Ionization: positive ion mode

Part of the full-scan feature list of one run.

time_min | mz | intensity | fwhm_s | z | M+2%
1.12 | 533.063 | 1.2e1 | 4 | - | -
1.12 | 120.074 | 9.1e0 | 4 | - | -
1.12 | 114.973 | 8.1e0 | 6 | - | -
1.13 | 277.035 | 4.9e1 | 4 | - | -
1.13 | 138.062 | 2.0e1 | 8 | - | -
1.13 | 460.212 | 1.2e1 | 4 | - | -
1.13 | 305.146 | 1.2e1 | 3 | - | -
1.14 | 592.000 | 7.1e0 | 4 | - | -
1.15 | 134.046 | 1.8e1 | 5 | - | -
1.16 | 365.113 | 5.0e1 | 10 | - | -
1.16 | 276.126 | 4.2e1 | 3 | - | -
1.18 | 276.121 | 2.9e1 | 6 | - | -
1.18 | 157.019 | 2.5e1 | 3 | - | -
1.18 | 130.054 | 4.8e1 | 8 | - | -
1.18 | 495.028 | 3.0e1 | 8 | - | -
1.19 | 158.968 | 1.8e1 | 6 | - | -
1.21 | 130.969 | 1.8e1 | 6 | - | -
1.21 | 133.067 | 1.2e1 | 4 | - | -
1.22 | 113.968 | 2.7e1 | 6 | - | -
1.22 | 514.119 | 1.5e1 | 3 | - | -
1.22 | 161.045 | 7.1e0 | 3 | - | -
1.23 | 233.988 | 1.0e1 | 3 | - | -
1.23 | 275.999 | 4.5e1 | 7 | - | -
1.23 | 158.962 | 2.3e1 | 4 | - | -
1.24 | 383.085 | 3.2e1 | 7 | - | -
1.24 | 118.944 | 7.1e0 | 8 | - | -
1.25 | 145.053 | 1.5e1 | 9 | - | -
1.26 | 117.938 | 7.1e0 | 5 | - | -
1.27 | 275.996 | 4.5e1 | 7 | - | -
1.27 | 145.053 | 1.5e1 | 9 | - | -
1.27 | 128.039 | 7.1e0 | 4 | - | -
1.29 | 325.122 | 1.3e1 | 4 | - | -
1.29 | 145.930 | 1.0e1 | 4 | - | -
1.29 | 133.063 | 7.1e0 | 4 | - | -
1.29 | 136.063 | 3.2e1 | 5 | - | -
1.29 | 157.017 | 2.2e1 | 8 | - | -
1.29 | 242.562 | 1.8e1 | 3 | - | -
1.30 | 161.050 | 8.1e0 | 6 | - | -
1.31 | 161.094 | 4.3e1 | 3 | - | -
1.31 | 386.039 | 1.7e1 | 3 | - | -
1.31 | 143.962 | 1.5e1 | 12 | - | -
1.32 | 364.073 | 5.7e1 | 4 | - | -
1.32 | 128.953 | 3.0e1 | 5 | - | -
1.32 | 130.965 | 1.2e1 | 5 | - | -
1.33 | 104.104 | 2.0e1 | 4 | - | -
1.33 | 130.975 | 1.9e1 | 4 | - | -
1.34 | 382.087 | 1.5e1 | 3 | - | -
1.35 | 139.030 | 1.3e1 | 7 | - | -
1.36 | 143.037 | 2.1e1 | 5 | - | -
1.36 | 113.027 | 1.7e1 | 4 | - | -
1.36 | 203.060 | 9.1e0 | 5 | - | -
1.37 | 115.039 | 1.8e1 | 4 | - | -
1.38 | 383.087 | 9.6e0 | 3 | - | -
1.39 | 307.032 | 1.5e1 | 5 | - | -
1.40 | 104.108 | 2.1e1 | 8 | - | -
1.40 | 127.042 | 1.5e1 | 7 | - | -
1.40 | 134.042 | 1.2e1 | 5 | - | -
1.41 | 104.058 | 2.9e1 | 4 | - | -
1.41 | 189.045 | 1.7e1 | 3 | - | -
1.41 | 247.051 | 1.3e1 | 5 | - | -
1.41 | 117.935 | 8.1e0 | 5 | - | -
1.42 | 114.968 | 8.3e0 | 4 | - | -
1.43 | 152.052 | 1.3e1 | 4 | - | -
1.43 | 118.946 | 9.1e0 | 4 | - | -
1.43 | 185.951 | 7.1e0 | 5 | - | -
1.44 | 104.054 | 2.8e1 | 5 | - | -
1.46 | 130.969 | 1.6e1 | 7 | - | -
1.47 | 141.022 | 4.3e1 | 5 | - | -
1.47 | 227.019 | 3.7e1 | 3 | - | -
1.47 | 464.996 | 2.0e1 | 3 | - | -
1.47 | 329.942 | 2.0e1 | 3 | - | -
1.47 | 463.999 | 1.7e1 | 4 | - | -
1.47 | 115.038 | 1.5e1 | 4 | - | -
1.48 | 141.020 | 5.0e1 | 4 | - | -
1.48 | 643.184 | 2.0e1 | 4 | - | -
1.48 | 187.026 | 1.9e1 | 4 | - | -
1.48 | 421.034 | 1.4e1 | 3 | - | -
1.48 | 231.100 | 1.1e1 | 4 | - | -
1.48 | 123.057 | 1.0e1 | 7 | - | -
1.49 | 406.151 | 3.9e1 | 2 | - | -
1.49 | 673.189 | 2.9e1 | 3 | - | -
1.49 | 127.039 | 1.1e1 | 5 | - | -
1.49 | 281.052 | 8.1e0 | 6 | - | -
1.50 | 189.127 | 3.4e1 | 2 | - | -
1.50 | 263.964 | 2.6e1 | 4 | - | -
1.50 | 303.990 | 1.0e1 | 5 | - | -
1.50 | 415.104 | 7.1e0 | 4 | - | -
1.51 | 229.158 | 5.8e1 | 3 | - | -
1.52 | 102.095 | 2.8e1 | 11 | - | -
1.53 | 346.129 | 2.5e1 | 4 | - | -
1.53 | 104.112 | 1.3e1 | 4 | - | -
1.55 | 158.964 | 3.7e1 | 14 | - | -
1.55 | 113.966 | 3.0e1 | 27 | - | -
1.55 | 143.955 | 1.1e1 | 5 | - | -
1.56 | 256.132 | 2.9e1 | 6 | - | -
1.56 | 114.972 | 1.1e1 | 5 | - | -
1.58 | 104.108 | 1.4e1 | 3 | - | -
1.59 | 130.049 | 5.5e1 | 7 | - | -
1.60 | 170.083 | 2.4e1 | 5 | - | -
1.61 | 365.111 | 7.1e0 | 4 | - | -
1.62 | 112.963 | 7.1e0 | 4 | - | -
1.62 | 228.975 | 3.8e1 | 4 | - | -
1.64 | 113.968 | 2.6e1 | 6 | - | -
1.65 | 147.045 | 9.5e0 | 4 | - | -
1.65 | 114.976 | 9.0e0 | 7 | - | -
1.66 | 185.942 | 1.3e1 | 4 | - | -
1.67 | 124.053 | 3.2e1 | 6 | - | -
1.67 | 117.939 | 1.6e1 | 5 | - | -
1.68 | 143.036 | 9.1e0 | 7 | - | -
1.69 | 121.071 | 1.4e1 | 5 | - | -
1.69 | 323.088 | 1.3e1 | 5 | - | -
1.71 | 182.085 | 2.5e1 | 5 | - | -
1.72 | 155.003 | 8.7e0 | 6 | - | -
1.73 | 130.968 | 1.7e1 | 5 | - | -
1.73 | 121.065 | 1.6e1 | 6 | - | -
1.75 | 143.961 | 1.9e1 | 14 | - | -
1.75 | 131.059 | 9.1e0 | 4 | - | -
1.76 | 139.016 | 1.2e1 | 5 | - | -
1.77 | 118.947 | 1.4e1 | 4 | - | -
1.80 | 276.000 | 9.9e0 | 3 | - | -
1.81 | 643.182 | 5.5e1 | 5 | 1 | -
1.81 | 322.588 | 5.2e1 | 8 | - | -
1.81 | 385.089 | 1.8e1 | 7 | - | -
1.81 | 696.095 | 1.1e1 | 7 | - | -
1.82 | 330.067 | 5.4e1 | 3 | 1 | -
1.82 | 643.194 | 4.7e1 | 5 | - | -
1.83 | 158.966 | 5.2e1 | 21 | - | -
1.84 | 114.973 | 1.2e1 | 4 | - | -
1.85 | 229.157 | 4.5e1 | 9 | - | -
1.85 | 310.147 | 1.0e1 | 3 | - | -
1.86 | 205.034 | 2.1e1 | 5 | - | -
1.86 | 154.998 | 8.1e0 | 4 | - | -
1.87 | 276.060 | 9.5e0 | 3 | - | -
1.87 | 148.054 | 7.9e0 | 4 | - | -
1.88 | 229.160 | 4.8e1 | 6 | - | -
1.88 | 275.570 | 4.7e1 | 4 | - | -
1.89 | 298.574 | 4.8e1 | 3 | - | -
1.89 | 409.091 | 3.2e1 | 3 | - | -
1.89 | 269.569 | 3.2e1 | 3 | - | -
1.89 | 308.582 | 2.8e1 | 2 | - | -
1.89 | 242.567 | 2.4e1 | 3 | - | -
1.89 | 540.128 | 1.7e1 | 2 | - | -
1.89 | 231.055 | 1.0e1 | 3 | - | -
1.89 | 289.979 | 5.7e1 | 2 | - | -
1.90 | 152.057 | 3.6e1 | 4 | - | -
1.90 | 213.126 | 1.2e1 | 6 | - | -
1.92 | 143.959 | 1.3e1 | 4 | - | -
1.92 | 114.967 | 9.1e0 | 6 | - | -
1.93 | 142.054 | 2.7e1 | 4 | - | -
1.93 | 159.031 | 2.1e1 | 7 | - | -
1.93 | 112.960 | 8.4e0 | 6 | - | -
1.94 | 117.934 | 9.1e0 | 11 | - | -
1.98 | 145.929 | 8.6e0 | 7 | - | -
1.99 | 355.090 | 7.1e0 | 6 | - | -
2.00 | 484.132 | 8.1e0 | 4 | - | -
2.00 | 322.095 | 9.1e0 | 9 | - | -
2.03 | 116.074 | 2.9e1 | 4 | - | -
2.03 | 258.151 | 2.5e1 | 3 | - | -
2.04 | 288.210 | 1.7e1 | 3 | - | -
2.04 | 474.230 | 7.9e0 | 5 | - | -
2.05 | 116.072 | 2.2e1 | 5 | - | -
2.05 | 133.108 | 4.2e1 | 3 | - | -
2.05 | 186.959 | 1.6e1 | 3 | - | -
2.07 | 307.086 | 2.3e1 | 4 | - | -
2.07 | 186.074 | 1.1e1 | 3 | - | -
2.11 | 208.939 | 8.1e0 | 4 | - | -
2.11 | 145.957 | 7.1e0 | 4 | - | -
2.12 | 143.959 | 1.0e1 | 7 | - | -
2.13 | 111.025 | 1.6e1 | 11 | - | -
2.13 | 143.967 | 1.1e1 | 4 | - | -
2.17 | 384.025 | 1.4e1 | 2 | - | -
2.17 | 241.160 | 1.3e1 | 5 | - | -
2.17 | 123.049 | 1.2e1 | 3 | - | -
2.17 | 159.965 | 1.0e1 | 5 | - | -
2.18 | 128.955 | 4.8e1 | 24 | - | -
2.18 | 112.965 | 1.2e1 | 4 | - | -
2.19 | 261.146 | 4.8e1 | 2 | - | -
2.20 | 110.020 | 9.0e0 | 4 | - | -
2.21 | 113.966 | 5.8e1 | 17 | - | -
2.25 | 111.020 | 1.5e1 | 3 | - | -
2.26 | 186.960 | 2.2e1 | 6 | - | -
2.26 | 155.006 | 1.1e1 | 5 | - | -
2.27 | 112.024 | 9.1e0 | 3 | - | -
2.27 | 179.082 | 8.3e0 | 4 | - | -
2.27 | 203.145 | 3.8e1 | 2 | - | -
2.28 | 358.211 | 1.0e1 | 4 | - | -
2.31 | 130.969 | 4.5e1 | 4 | - | -
2.31 | 158.011 | 1.6e1 | 3 | - | -
2.31 | 117.938 | 1.2e1 | 2 | - | -
2.33 | 143.965 | 8.1e0 | 3 | - | -
2.34 | 236.942 | 7.1e0 | 4 | - | -
2.35 | 169.992 | 7.1e0 | 5 | - | -
2.36 | 100.513 | 8.1e0 | 5 | - | -
2.37 | 186.965 | 1.9e1 | 4 | - | -
2.37 | 102.019 | 7.1e0 | 3 | - | -
2.39 | 130.972 | 3.8e1 | 5 | - | -
2.39 | 145.935 | 1.8e1 | 5 | - | -
2.39 | 158.007 | 1.4e1 | 6 | - | -
2.39 | 307.082 | 1.1e1 | 6 | - | -
2.39 | 130.010 | 7.1e0 | 6 | - | -
